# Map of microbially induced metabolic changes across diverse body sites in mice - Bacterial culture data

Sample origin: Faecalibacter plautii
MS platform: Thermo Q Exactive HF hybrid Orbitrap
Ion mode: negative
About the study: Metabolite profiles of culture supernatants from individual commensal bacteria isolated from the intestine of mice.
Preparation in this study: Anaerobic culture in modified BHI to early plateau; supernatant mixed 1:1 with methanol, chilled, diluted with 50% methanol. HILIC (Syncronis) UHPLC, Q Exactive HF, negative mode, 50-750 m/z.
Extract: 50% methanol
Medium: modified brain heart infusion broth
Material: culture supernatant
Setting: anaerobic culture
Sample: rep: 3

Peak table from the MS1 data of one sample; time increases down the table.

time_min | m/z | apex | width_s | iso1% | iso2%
4.91 | 197.056 | 2.7e4 | 5 | - | -
4.92 | 283.053 | 3.3e4 | 7 | - | -
4.92 | 601.251 | 2.9e4 | 12 | - | -
4.92 | 314.991 | 1.6e4 | 6 | - | -
4.92 | 113.926 | 1.4e4 | 22 | - | -
4.93 | 201.801 | 4.5e4 | 11 | - | -
4.93 | 220.813 | 3.0e4 | 12 | - | -
4.93 | 351.103 | 2.8e4 | 5 | - | -
4.93 | 218.816 | 2.7e4 | 16 | - | -
4.93 | 195.811 | 2.4e4 | 11 | - | -
4.93 | 244.849 | 2.0e4 | 11 | - | -
4.93 | 300.082 | 1.9e4 | 6 | - | -
4.93 | 125.046 | 1.9e4 | 6 | - | -
4.93 | 322.064 | 1.4e4 | 6 | - | -
4.93 | 198.807 | 1.2e4 | 8 | - | -
4.95 | 305.069 | 9.4e4 | 5 | 13 | -
4.95 | 404.181 | 5.5e4 | 4 | 16 | -
4.95 | 339.896 | 3.3e4 | 12 | - | -
4.95 | 185.949 | 3.2e4 | 3 | - | -
4.95 | 159.869 | 2.9e4 | 7 | - | -
4.95 | 127.051 | 1.8e4 | 7 | - | -
4.95 | 246.846 | 1.6e4 | 16 | - | -
4.95 | 285.144 | 1.4e4 | 12 | - | -
4.95 | 246.097 | 1.4e4 | 14 | - | -
4.95 | 207.050 | 1.3e4 | 23 | - | -
4.95 | 239.027 | 1.2e4 | 7 | - | -
4.96 | 271.129 | 9.3e4 | 5 | 11 | -
4.96 | 303.919 | 2.4e4 | 14 | - | -
4.96 | 413.181 | 2.2e4 | 5 | - | -
4.96 | 305.917 | 1.7e4 | 13 | - | -
4.96 | 175.957 | 1.6e4 | 26 | - | -
4.97 | 600.247 | 8.5e4 | 12 | - | -
4.97 | 508.275 | 2.8e4 | 6 | 26 | -
4.97 | 83.025 | 2.5e4 | 79 | - | -
4.97 | 117.030 | 1.8e4 | 5 | - | -
4.97 | 74.024 | 1.7e4 | 5 | - | -
4.97 | 340.150 | 1.3e4 | 4 | - | -
4.97 | 283.067 | 1.3e4 | 8 | - | -
4.97 | 390.115 | 1.3e4 | 3 | - | -
4.97 | 172.946 | 1.2e4 | 24 | - | -
4.98 | 406.142 | 5.9e4 | 3 | 18 | -
4.98 | 341.893 | 2.8e4 | 14 | - | -
4.98 | 345.129 | 2.4e4 | 6 | - | -
4.98 | 259.815 | 2.0e4 | 17 | - | -
4.98 | 317.134 | 1.7e4 | 13 | - | -
4.98 | 331.113 | 1.2e4 | 6 | - | -
4.98 | 262.118 | 1.2e4 | 6 | - | -
4.98 | 343.890 | 1.1e4 | 10 | - | -
4.99 | 118.924 | 3.0e4 | 26 | - | -
4.99 | 144.959 | 2.2e4 | 35 | - | -
4.99 | 362.874 | 2.0e4 | 132 | - | -
4.99 | 108.935 | 1.7e4 | 40 | - | -
4.99 | 278.827 | 1.2e4 | 15 | - | -
4.99 | 213.888 | 1.2e4 | 15 | - | -
5.00 | 373.124 | 9.7e4 | 5 | 24 | -
5.00 | 348.132 | 7.6e4 | 4 | 12 | 23
5.00 | 255.821 | 6.2e4 | 17 | - | -
5.00 | 257.818 | 6.1e4 | 17 | - | -
5.00 | 132.030 | 5.7e4 | 20 | - | -
5.00 | 745.354 | 4.0e4 | 10 | 54 | -
5.00 | 241.082 | 4.0e4 | 5 | - | -
5.00 | 456.179 | 3.5e4 | 5 | 22 | -
5.00 | 397.171 | 3.1e4 | 3 | - | -
5.00 | 129.016 | 1.9e4 | 20 | - | -
5.00 | 461.181 | 1.7e4 | 3 | - | -
5.00 | 68.014 | 1.7e4 | 6 | - | -
5.00 | 275.087 | 1.7e4 | 6 | - | -
5.00 | 226.082 | 1.4e4 | 8 | - | -
5.00 | 440.067 | 1.3e4 | 4 | - | -
5.00 | 427.197 | 1.2e4 | 3 | - | -
5.00 | 380.142 | 1.2e4 | 6 | - | -
5.01 | 319.095 | 5.4e4 | 4 | - | -
5.01 | 242.102 | 1.8e4 | 13 | - | -
5.01 | 356.127 | 1.2e4 | 8 | - | -
5.01 | 168.066 | 1.2e4 | 8 | - | -
5.03 | 223.071 | 7.2e4 | 4 | - | -
5.03 | 180.066 | 4.8e4 | 4 | - | -
5.03 | 246.061 | 4.7e4 | 7 | - | -
5.03 | 159.869 | 3.4e4 | 4 | - | -
5.03 | 310.113 | 1.1e4 | 9 | - | -
5.04 | 89.040 | 2.8e4 | 10 | - | -
5.05 | 249.807 | 4.4e4 | 12 | - | -
5.05 | 227.076 | 3.4e4 | 9 | - | -
5.05 | 209.066 | 2.5e4 | 25 | - | -
5.05 | 411.223 | 1.9e4 | 5 | - | -
5.05 | 419.156 | 1.4e4 | 4 | - | -
5.05 | 353.109 | 1.4e4 | 5 | - | -
5.06 | 336.119 | 9.7e4 | 5 | 18 | -
5.06 | 326.090 | 3.1e4 | 4 | - | -
5.06 | 334.116 | 3.1e4 | 5 | - | -
5.06 | 217.047 | 2.5e4 | 9 | - | -
5.06 | 230.012 | 2.5e4 | 7 | - | -
5.06 | 361.135 | 2.0e4 | 5 | - | -
5.06 | 375.129 | 2.0e4 | 5 | - | -
5.06 | 383.156 | 1.4e4 | 6 | - | -
5.06 | 380.145 | 1.4e4 | 5 | - | -
5.06 | 135.026 | 1.1e4 | 19 | - | -
5.07 | 188.948 | 1.0e5 | 34 | - | -
5.07 | 346.139 | 5.7e4 | 4 | 18 | -
5.07 | 582.312 | 1.7e4 | 4 | - | -
5.09 | 187.024 | 8.0e4 | 8 | - | -
5.09 | 381.084 | 2.4e4 | 6 | - | -
5.09 | 201.039 | 1.3e4 | 7 | - | -
5.10 | 375.139 | 1.1e4 | 4 | - | -
5.11 | 184.072 | 1.1e5 | 6 | 5 | -
5.11 | 228.098 | 9.8e4 | 6 | 8 | -
5.11 | 249.807 | 5.1e4 | 10 | - | -
5.11 | 397.207 | 2.8e4 | 5 | - | -
5.11 | 455.213 | 2.7e4 | 5 | 18 | -
5.11 | 230.066 | 2.4e4 | 7 | - | -
5.11 | 146.982 | 2.2e4 | 30 | - | -
5.11 | 171.831 | 1.3e4 | 13 | - | -
5.11 | 434.144 | 1.2e4 | 4 | - | -
5.12 | 159.869 | 5.3e4 | 4 | - | -
5.12 | 167.836 | 3.3e4 | 13 | - | -
5.12 | 185.949 | 3.0e4 | 9 | 22 | -
5.12 | 115.020 | 2.9e4 | 16 | - | -
5.12 | 169.833 | 2.9e4 | 14 | - | -
5.12 | 201.037 | 2.4e4 | 19 | - | -
5.12 | 178.920 | 1.2e4 | 32 | - | -
5.12 | 169.834 | 1.2e4 | 15 | - | -
5.12 | 128.008 | 1.2e4 | 15 | - | -
5.14 | 174.040 | 4.7e4 | 9 | - | -
5.14 | 324.155 | 1.6e4 | 6 | - | -
5.14 | 289.085 | 1.2e4 | 3 | - | -
5.15 | 343.089 | 9.4e4 | 4 | - | -
5.15 | 218.066 | 6.9e4 | 7 | 9 | -
5.15 | 360.119 | 4.8e4 | 3 | 16 | -
5.15 | 311.079 | 3.4e4 | 4 | 26 | 31
5.15 | 338.098 | 3.1e4 | 4 | - | -
5.15 | 421.032 | 1.5e4 | 5 | - | -
5.15 | 112.040 | 1.4e4 | 8 | - | -
5.15 | 375.027 | 1.4e4 | 4 | - | -
5.15 | 377.027 | 1.3e4 | 4 | - | -
5.15 | 333.061 | 1.3e4 | 3 | - | -
5.15 | 404.144 | 1.3e4 | 4 | - | -
5.15 | 560.208 | 1.2e4 | 4 | - | -
5.15 | 437.940 | 1.2e4 | 3 | - | -
5.16 | 390.165 | 3.8e4 | 5 | 26 | -
5.16 | 551.212 | 2.6e4 | 3 | 33 | -
5.16 | 441.234 | 1.7e4 | 5 | - | -
5.16 | 157.050 | 1.4e4 | 9 | - | -
5.16 | 276.100 | 1.0e4 | 4 | - | -
5.17 | 159.029 | 7.7e4 | 6 | - | -
5.17 | 445.153 | 4.1e4 | 4 | - | -
5.17 | 530.236 | 1.9e4 | 5 | - | -
5.17 | 495.257 | 1.8e4 | 5 | - | -
5.17 | 557.255 | 1.4e4 | 5 | - | -
5.17 | 358.160 | 1.1e4 | 8 | - | -
5.18 | 535.184 | 4.8e4 | 3 | - | -
5.18 | 562.247 | 4.2e4 | 5 | 33 | -
5.18 | 217.034 | 3.9e4 | 4 | - | -
5.18 | 220.027 | 3.8e4 | 12 | - | -
5.18 | 370.080 | 3.7e4 | 5 | - | -
5.18 | 176.056 | 3.1e4 | 12 | - | -
5.18 | 241.082 | 3.0e4 | 5 | - | -
5.18 | 186.040 | 2.4e4 | 8 | - | -
5.18 | 290.102 | 2.2e4 | 7 | - | -
5.18 | 297.078 | 1.6e4 | 9 | - | -
5.18 | 153.000 | 1.6e4 | 5 | - | -
5.18 | 243.134 | 1.4e4 | 11 | - | -
5.18 | 409.207 | 1.3e4 | 12 | - | -
5.18 | 255.071 | 1.2e4 | 13 | - | -
5.18 | 127.928 | 1.1e4 | 29 | - | -
5.19 | 322.070 | 8.5e4 | 4 | - | -
5.19 | 295.051 | 7.9e4 | 4 | - | -
5.19 | 344.090 | 6.2e4 | 5 | 18 | -
5.19 | 200.056 | 5.6e4 | 7 | - | -
5.19 | 142.050 | 5.4e4 | 13 | - | -
5.19 | 228.798 | 4.9e4 | 14 | - | -
5.19 | 278.980 | 4.2e4 | 9 | - | -
5.19 | 319.983 | 4.1e4 | 9 | - | -
5.19 | 162.048 | 4.1e4 | 9 | - | -
5.19 | 95.013 | 3.9e4 | 7 | - | -
5.19 | 358.999 | 3.8e4 | 4 | - | -
5.19 | 290.033 | 3.3e4 | 5 | - | -
5.19 | 136.861 | 3.0e4 | 15 | - | -
5.19 | 360.999 | 2.9e4 | 5 | - | -
5.19 | 260.074 | 2.8e4 | 5 | - | -
5.19 | 544.180 | 2.7e4 | 5 | - | -
5.19 | 293.048 | 2.6e4 | 9 | - | -
5.19 | 404.181 | 2.6e4 | 3 | - | -
5.19 | 405.004 | 2.0e4 | 5 | - | -
5.19 | 343.036 | 1.9e4 | 5 | - | -
5.19 | 386.986 | 1.8e4 | 3 | - | -
5.19 | 351.092 | 1.7e4 | 7 | - | -
5.19 | 366.072 | 1.7e4 | 5 | - | -
5.19 | 419.915 | 1.6e4 | 3 | - | -
5.19 | 388.117 | 1.5e4 | 5 | - | -
5.19 | 83.014 | 1.3e4 | 9 | - | -
5.19 | 294.097 | 1.2e4 | 6 | - | -
5.19 | 245.042 | 1.2e4 | 21 | - | -
5.20 | 226.799 | 5.7e4 | 13 | - | -
5.20 | 125.024 | 3.8e4 | 9 | - | -
5.20 | 218.032 | 3.3e4 | 7 | 25 | -
5.20 | 102.933 | 3.1e4 | 48 | - | -
5.20 | 284.124 | 2.8e4 | 12 | - | -
5.20 | 218.959 | 2.8e4 | 8 | - | -
5.20 | 297.048 | 2.7e4 | 4 | - | -
5.20 | 158.938 | 2.5e4 | 9 | - | -
5.20 | 260.072 | 2.4e4 | 5 | - | -
5.20 | 165.040 | 2.0e4 | 10 | - | -
5.20 | 207.050 | 1.9e4 | 5 | - | -
5.20 | 541.138 | 1.4e4 | 3 | - | -
5.20 | 362.995 | 1.4e4 | 3 | - | -
5.20 | 421.912 | 1.3e4 | 3 | - | -
5.20 | 395.049 | 1.2e4 | 4 | - | -
5.20 | 332.108 | 1.2e4 | 5 | - | -
5.20 | 410.098 | 1.0e4 | 3 | - | -
5.21 | 136.862 | 9.9e4 | 25 | - | -
5.21 | 317.033 | 2.1e4 | 5 | - | -
5.21 | 371.088 | 1.5e4 | 4 | - | -
5.21 | 92.928 | 1.1e4 | 17 | - | -
5.21 | 115.040 | 1.0e4 | 10 | - | -
5.22 | 306.967 | 3.5e4 | 7 | - | -
5.22 | 88.988 | 2.1e4 | 11 | - | -
5.22 | 114.948 | 1.7e4 | 9 | - | -
5.22 | 337.124 | 1.6e4 | 5 | - | -
5.22 | 136.991 | 1.3e4 | 6 | - | -
5.22 | 285.144 | 1.1e4 | 5 | - | -
5.22 | 309.022 | 1.1e4 | 11 | - | -
5.23 | 330.111 | 5.3e4 | 3 | - | -
5.23 | 367.104 | 5.1e4 | 7 | - | -
5.23 | 157.061 | 4.7e4 | 6 | - | -
5.23 | 190.949 | 3.9e4 | 47 | - | -
5.23 | 185.027 | 2.6e4 | 7 | - | -
5.23 | 455.213 | 2.2e4 | 4 | - | -
5.23 | 366.107 | 1.9e4 | 6 | - | -
5.23 | 189.040 | 1.7e4 | 5 | - | -
5.23 | 104.929 | 1.5e4 | 28 | - | -
5.23 | 241.001 | 1.4e4 | 5 | - | -
5.23 | 138.859 | 1.4e4 | 16 | - | -
5.23 | 182.056 | 1.2e4 | 5 | - | -
5.25 | 240.050 | 2.8e4 | 5 | - | -
5.25 | 133.991 | 1.7e4 | 7 | - | -
5.25 | 272.124 | 1.3e4 | 9 | - | -
5.25 | 179.100 | 1.3e4 | 8 | - | -
5.25 | 239.996 | 1.2e4 | 3 | - | -
5.25 | 280.980 | 1.1e4 | 8 | - | -
5.25 | 214.071 | 1.0e4 | 7 | - | -
5.26 | 89.008 | 3.1e4 | 5 | - | -
5.26 | 179.011 | 2.4e4 | 6 | - | -
5.26 | 455.249 | 2.2e4 | 3 | - | -
5.26 | 262.038 | 1.9e4 | 5 | - | -
5.26 | 224.998 | 1.7e4 | 13 | - | -
5.27 | 342.165 | 1.0e5 | 4 | 15 | -
5.27 | 310.064 | 3.5e4 | 10 | - | -
5.27 | 422.140 | 1.7e4 | 5 | - | -
5.28 | 222.043 | 8.3e4 | 5 | 8 | -
5.28 | 185.949 | 2.4e4 | 8 | 22 | -
5.28 | 334.116 | 1.5e4 | 5 | - | -
5.28 | 299.062 | 1.2e4 | 5 | - | -
5.28 | 230.113 | 1.1e4 | 4 | - | -
5.29 | 483.244 | 1.9e4 | 9 | - | -
5.29 | 195.810 | 1.8e4 | 3 | - | -
5.29 | 192.944 | 1.4e4 | 52 | - | -
5.30 | 207.050 | 2.6e4 | 18 | - | -
5.30 | 383.192 | 2.2e4 | 5 | - | -
5.30 | 272.933 | 1.8e4 | 5 | - | -
5.30 | 263.102 | 1.6e4 | 6 | - | -
5.30 | 278.069 | 1.4e4 | 6 | - | -
5.30 | 199.804 | 1.3e4 | 3 | - | -
5.30 | 240.996 | 1.3e4 | 6 | - | -
5.30 | 227.049 | 1.1e4 | 3 | - | -
5.31 | 162.838 | 4.4e4 | 30 | - | -
5.31 | 256.058 | 3.9e4 | 5 | - | -
5.31 | 89.008 | 2.4e4 | 2 | - | -
5.31 | 369.119 | 2.2e4 | 10 | - | -
5.31 | 283.077 | 1.9e4 | 6 | - | -
5.31 | 220.082 | 1.6e4 | 8 | - | -
5.31 | 181.026 | 1.5e4 | 3 | - | -
5.34 | 346.139 | 9.2e4 | 3 | 18 | -
5.34 | 160.841 | 4.7e4 | 28 | - | -
5.34 | 254.066 | 3.2e4 | 8 | - | -
5.34 | 390.165 | 3.1e4 | 4 | - | -
5.35 | 441.234 | 9.3e4 | 6 | 21 | -
5.35 | 218.066 | 8.4e4 | 6 | 8 | -
5.35 | 148.918 | 7.2e4 | 59 | - | -
5.35 | 310.113 | 7.2e4 | 8 | 12 | -
5.35 | 244.066 | 6.5e4 | 7 | - | -
5.35 | 404.181 | 4.7e4 | 3 | - | -
5.35 | 228.080 | 4.3e4 | 9 | 12 | -
5.35 | 308.983 | 4.0e4 | 8 | - | -
5.35 | 282.996 | 3.3e4 | 10 | - | -
5.35 | 374.129 | 3.1e4 | 52 | - | -
5.35 | 226.035 | 2.5e4 | 8 | - | -
5.35 | 164.057 | 2.1e4 | 5 | - | -
5.35 | 356.254 | 1.7e4 | 4 | - | -
5.35 | 159.868 | 1.5e4 | 8 | - | -
5.35 | 305.098 | 1.4e4 | 8 | - | -
5.35 | 284.991 | 1.3e4 | 9 | - | -
5.36 | 68.014 | 1.8e4 | 19 | - | -
5.37 | 279.088 | 1.9e4 | 9 | - | -
5.37 | 117.019 | 1.3e4 | 57 | - | -
5.38 | 163.060 | 6.9e4 | 15 | - | -
5.38 | 438.165 | 5.4e4 | 4 | 24 | -
5.38 | 625.300 | 5.2e4 | 6 | 37 | -
5.38 | 469.228 | 4.3e4 | 4 | - | -
5.38 | 371.135 | 4.0e4 | 7 | 15 | -
5.38 | 182.874 | 2.7e4 | 6 | - | -
5.38 | 89.040 | 2.4e4 | 19 | - | -
5.38 | 181.116 | 2.0e4 | 7 | - | -
5.38 | 157.013 | 2.0e4 | 8 | - | -
5.38 | 136.894 | 1.7e4 | 53 | - | -
5.38 | 240.054 | 1.7e4 | 5 | - | -
5.38 | 295.063 | 1.4e4 | 8 | - | -
5.41 | 273.108 | 1.0e5 | 5 | 12 | -
5.41 | 296.099 | 9.7e4 | 3 | 9 | -
5.41 | 217.082 | 2.2e4 | 6 | - | -
5.42 | 196.072 | 5.1e4 | 5 | - | -
5.42 | 291.097 | 2.7e4 | 6 | - | -
5.42 | 463.179 | 2.4e4 | 5 | - | -
5.42 | 415.164 | 2.2e4 | 4 | - | -
5.42 | 282.069 | 1.6e4 | 4 | - | -
5.42 | 356.145 | 1.5e4 | 18 | - | -
5.42 | 260.087 | 1.4e4 | 5 | - | -
5.42 | 250.059 | 1.4e4 | 5 | - | -
5.42 | 372.155 | 1.4e4 | 5 | - | -
5.43 | 178.814 | 2.5e4 | 3 | - | -
5.43 | 414.161 | 2.4e4 | 4 | - | -
5.43 | 89.009 | 2.0e4 | 3 | - | -
5.43 | 496.192 | 2.0e4 | 3 | - | -
5.43 | 460.043 | 1.0e4 | 3 | - | -
5.44 | 514.192 | 9.8e4 | 3 | 26 | -
5.44 | 262.067 | 8.5e4 | 5 | 9 | -
5.44 | 484.177 | 7.6e4 | 5 | 16 | 9
5.44 | 382.100 | 6.1e4 | 4 | 18 | -
5.44 | 171.040 | 3.8e4 | 12 | - | -
5.44 | 221.053 | 3.6e4 | 5 | - | -
5.44 | 335.046 | 3.4e4 | 6 | - | -
5.44 | 595.271 | 2.8e4 | 4 | - | -
5.44 | 401.129 | 2.6e4 | 4 | - | -
5.44 | 195.810 | 2.4e4 | 5 | - | -
5.44 | 494.176 | 2.1e4 | 4 | - | -
5.44 | 293.994 | 2.0e4 | 5 | - | -
5.44 | 498.218 | 2.0e4 | 3 | - | -
5.44 | 361.909 | 1.7e4 | 4 | - | -
5.44 | 536.174 | 1.5e4 | 3 | - | -
5.44 | 334.116 | 1.3e4 | 4 | - | -
5.44 | 172.988 | 1.2e4 | 13 | - | -
5.44 | 258.054 | 1.1e4 | 5 | - | -
5.44 | 255.821 | 1.0e4 | 6 | - | -
5.44 | 396.189 | 1.0e4 | 3 | - | -
5.45 | 155.082 | 1.0e5 | 5 | 7 | -
5.45 | 235.048 | 9.4e4 | 5 | 9 | 32
5.45 | 421.132 | 8.8e4 | 4 | 15 | -
5.45 | 201.821 | 8.8e4 | 2 | - | -
5.45 | 298.996 | 5.9e4 | 5 | - | -
5.45 | 300.996 | 5.7e4 | 5 | 10 | 37
5.45 | 257.030 | 4.9e4 | 7 | - | -
5.45 | 283.032 | 4.3e4 | 6 | - | -
5.45 | 311.085 | 4.2e4 | 6 | - | -
5.45 | 306.069 | 3.1e4 | 5 | - | -
5.45 | 197.807 | 2.9e4 | 5 | - | -
5.45 | 326.983 | 2.7e4 | 5 | - | -
5.45 | 269.038 | 2.6e4 | 12 | - | -
5.45 | 161.056 | 2.6e4 | 6 | - | -
5.45 | 560.234 | 2.2e4 | 3 | - | -
5.45 | 203.818 | 2.0e4 | 3 | - | -
5.45 | 350.090 | 2.0e4 | 3 | - | -
5.45 | 359.912 | 1.8e4 | 4 | - | -
5.45 | 328.113 | 1.7e4 | 6 | - | -
5.45 | 199.804 | 1.5e4 | 5 | - | -
5.45 | 289.103 | 1.4e4 | 7 | - | -
5.45 | 361.135 | 1.2e4 | 3 | - | -
5.45 | 455.070 | 1.1e4 | 5 | - | -
5.45 | 437.104 | 1.1e4 | 11 | - | -
5.45 | 273.001 | 1.1e4 | 6 | - | -
5.46 | 200.069 | 6.7e4 | 5 | - | -
5.46 | 345.001 | 4.2e4 | 5 | 14 | -
5.46 | 345.092 | 4.1e4 | 8 | 15 | -
5.46 | 118.050 | 2.8e4 | 6 | - | -
5.46 | 629.265 | 1.9e4 | 3 | - | -
5.46 | 259.027 | 1.6e4 | 6 | - | -
5.46 | 339.999 | 1.3e4 | 6 | - | -
5.46 | 289.040 | 1.2e4 | 5 | - | -
5.47 | 268.752 | 1.1e5 | 6 | - | -
5.47 | 330.111 | 8.2e4 | 3 | 14 | 16
5.47 | 180.813 | 5.9e4 | 6 | - | -
5.47 | 180.812 | 5.5e4 | 6 | - | -
5.47 | 272.748 | 4.7e4 | 6 | - | -
5.47 | 89.008 | 2.1e4 | 5 | - | -
5.47 | 182.810 | 1.8e4 | 7 | - | -
5.47 | 344.145 | 1.7e4 | 4 | - | -
5.47 | 300.979 | 1.1e4 | 3 | - | -
5.48 | 274.056 | 9.3e4 | 6 | 11 | -
5.48 | 220.766 | 7.0e4 | 4 | - | -
5.48 | 260.997 | 5.4e4 | 6 | - | -
5.48 | 262.995 | 5.3e4 | 5 | - | -
5.48 | 260.979 | 2.8e4 | 4 | - | -
5.48 | 258.981 | 2.6e4 | 6 | - | -
5.48 | 226.760 | 2.5e4 | 4 | - | -
5.48 | 257.818 | 1.2e4 | 7 | - | -
5.50 | 203.819 | 9.0e4 | 7 | - | -
5.50 | 305.080 | 7.3e4 | 4 | 10 | -
5.50 | 328.150 | 4.4e4 | 5 | - | -
5.50 | 204.790 | 1.6e4 | 5 | - | -
5.50 | 505.165 | 1.5e4 | 4 | - | -
5.50 | 206.789 | 1.3e4 | 4 | - | -
5.50 | 443.140 | 1.2e4 | 4 | - | -
